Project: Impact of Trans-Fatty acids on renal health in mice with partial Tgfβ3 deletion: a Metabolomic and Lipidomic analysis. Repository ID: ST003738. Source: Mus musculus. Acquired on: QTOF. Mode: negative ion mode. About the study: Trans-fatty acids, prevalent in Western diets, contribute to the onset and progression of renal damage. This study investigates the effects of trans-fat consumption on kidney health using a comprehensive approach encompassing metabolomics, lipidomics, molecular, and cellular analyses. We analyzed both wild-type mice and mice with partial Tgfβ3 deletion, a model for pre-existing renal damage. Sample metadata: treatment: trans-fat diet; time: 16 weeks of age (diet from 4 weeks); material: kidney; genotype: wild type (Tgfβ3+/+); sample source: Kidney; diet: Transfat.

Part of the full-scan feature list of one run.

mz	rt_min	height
182.897	17.01	1.2e3
1022.174	17.03	2.0e3
835.620	17.03	1.9e3
92.902	17.03	1.1e3
968.575	17.03	1.1e3
978.539	17.06	1.4e3
258.916	17.06	1.3e3
890.118	17.06	1.1e3
218.884	17.08	1.2e3
772.581	17.08	1.2e3
378.080	17.09	1.0e3
897.631	17.11	3.0e3
607.040	17.11	2.9e3
702.544	17.11	1.9e3
1009.553	17.11	1.2e3
866.623	17.13	2.0e3
401.975	17.13	1.2e3
1044.119	17.13	1.1e3
770.570	17.14	3.4e3
1036.156	17.14	3.1e3
151.923	17.21	1.1e3
726.099	17.21	1.0e3
213.916	17.21	1.0e3
100.953	17.23	2.1e3
1054.148	17.23	1.6e3
771.573	17.23	1.5e3
336.873	17.23	1.1e3
1024.170	17.24	1.7e3
756.492	17.24	1.6e3
729.490	17.26	1.8e3
770.464	17.28	1.8e3
755.490	17.29	3.4e3
893.087	17.29	1.2e3
768.385	17.29	1.1e3
816.611	17.31	3.0e3
760.434	17.31	1.8e3
1023.175	17.31	1.8e3
180.917	17.33	1.6e3
685.562	17.33	1.4e3
202.930	17.33	1.2e3
882.617	17.34	2.9e3
960.602	17.34	1.4e3
147.940	17.34	1.2e3
305.861	17.34	1.0e3
817.636	17.36	3.1e3
844.547	17.36	1.6e3
922.487	17.38	1.2e3
847.653	17.39	1.5e3
895.625	17.39	1.4e3
1028.123	17.41	1.9e3
467.917	17.41	1.0e3
226.997	17.43	1.0e3
258.915	17.44	1.2e3
368.006	17.44	1.1e3
236.968	17.46	1.1e3
342.847	17.49	1.2e3
356.029	17.51	1.3e3
429.047	17.51	1.0e3
859.671	17.53	1.2e3
1027.127	17.54	1.5e3
681.578	17.54	1.3e3
923.647	17.56	2.1e3
369.012	17.56	1.1e3
753.477	17.58	2.2e3
329.958	17.58	1.2e3
954.106	17.58	1.2e3
221.974	17.59	1.5e3
890.690	17.61	1.4e3
118.943	17.61	1.1e3
330.954	17.63	1.8e3
924.648	17.63	1.4e3
684.615	17.64	1.7e3
523.990	17.64	1.2e3
456.007	17.64	1.2e3
448.977	17.64	1.2e3
875.686	17.66	2.7e3
818.069	17.66	1.4e3
1029.123	17.66	1.2e3
305.862	17.66	1.1e3
746.045	17.66	1.1e3
848.430	17.68	1.8e3
213.917	17.68	1.0e3
451.969	17.68	1.0e3
858.459	17.69	1.2e3
890.629	17.71	2.4e3
1042.122	17.71	2.2e3
378.081	17.71	1.0e3
730.571	17.73	1.5e3
744.050	17.73	1.4e3
376.950	17.73	1.1e3
756.508	17.74	1.5e3
198.892	17.74	1.1e3
324.888	17.76	1.1e3
737.593	17.76	1.0e3
786.450	17.78	2.9e3
327.184	17.78	1.1e3
876.623	17.79	2.1e3
788.445	17.79	1.4e3
790.532	17.81	2.2e3
707.594	17.81	1.3e3
753.508	17.83	1.1e3
796.478	17.84	3.0e3
755.505	17.84	3.0e3
791.527	17.84	2.2e3
818.401	17.84	1.4e3
877.627	17.84	1.1e3
689.536	17.86	1.1e3
822.433	17.86	1.1e3
1040.129	17.88	2.0e3
787.453	17.88	1.5e3
342.847	17.88	1.0e3
854.672	17.89	3.0e3
798.432	17.89	1.1e3
780.584	17.91	1.6e3
350.860	17.93	1.3e3
1070.701	17.94	1.5e3
1043.121	17.94	1.5e3
710.631	17.94	1.2e3
218.884	17.96	1.6e3
151.923	17.96	1.1e3
336.876	17.98	1.1e3
874.696	17.99	1.9e3
1041.126	17.99	1.8e3
793.614	17.99	1.4e3
867.632	17.99	1.3e3
803.571	17.99	1.1e3
755.578	18.01	1.0e3
968.634	18.03	1.1e3
976.584	18.06	2.0e3
863.685	18.06	1.2e3
967.634	18.08	1.4e3
979.591	18.08	1.3e3
92.902	18.08	1.1e3
837.553	18.09	1.1e3
164.895	18.09	1.1e3
597.011	18.09	1.1e3
149.908	18.09	1.0e3
1018.739	18.11	2.6e3
977.588	18.13	2.5e3
754.575	18.14	1.7e3
771.639	18.14	1.4e3
962.604	18.14	1.4e3
397.226	18.14	1.0e3
834.671	18.16	2.3e3
147.940	18.16	1.0e3
266.151	18.18	1.3e3
183.922	18.21	1.2e3
872.683	18.23	1.4e3
608.038	18.24	1.9e3
236.968	18.24	1.2e3
342.849	18.26	1.3e3
974.616	18.26	1.3e3
268.897	18.28	1.0e3
776.429	18.29	1.9e3
777.524	18.29	1.1e3
678.604	18.31	3.4e3
218.883	18.31	1.4e3
166.995	18.31	1.2e3
191.931	18.31	1.0e3
766.401	18.33	1.1e3
350.861	18.33	1.1e3
194.924	18.34	1.1e3
201.896	18.34	1.0e3
397.227	18.34	1.0e3
1098.187	18.36	1.5e3
250.985	18.36	1.1e3
859.625	18.36	1.1e3
826.445	18.38	2.8e3
336.877	18.38	1.2e3
836.473	18.39	2.1e3
818.414	18.39	1.4e3
807.520	18.39	1.1e3
816.416	18.41	1.6e3
307.969	18.43	1.2e3
755.493	18.44	2.2e3
683.596	18.44	1.4e3
266.969	18.44	1.1e3
444.017	18.46	1.8e3
667.065	18.49	1.0e3
534.020	18.51	2.5e3
1112.172	18.51	2.3e3
760.435	18.51	1.0e3
148.917	18.58	1.3e3
988.620	18.58	1.3e3
596.010	18.59	2.2e3
252.997	18.59	1.8e3
993.648	18.59	1.2e3
328.903	18.61	1.1e3
1003.603	18.66	2.0e3
92.902	18.66	1.1e3
336.859	18.68	1.5e3
355.988	18.68	1.4e3
164.895	18.68	1.1e3
305.862	18.71	1.1e3
369.012	18.73	1.3e3
927.668	18.73	1.1e3
792.416	18.74	2.2e3
149.908	18.74	1.1e3
746.046	18.74	1.1e3
802.445	18.76	3.0e3
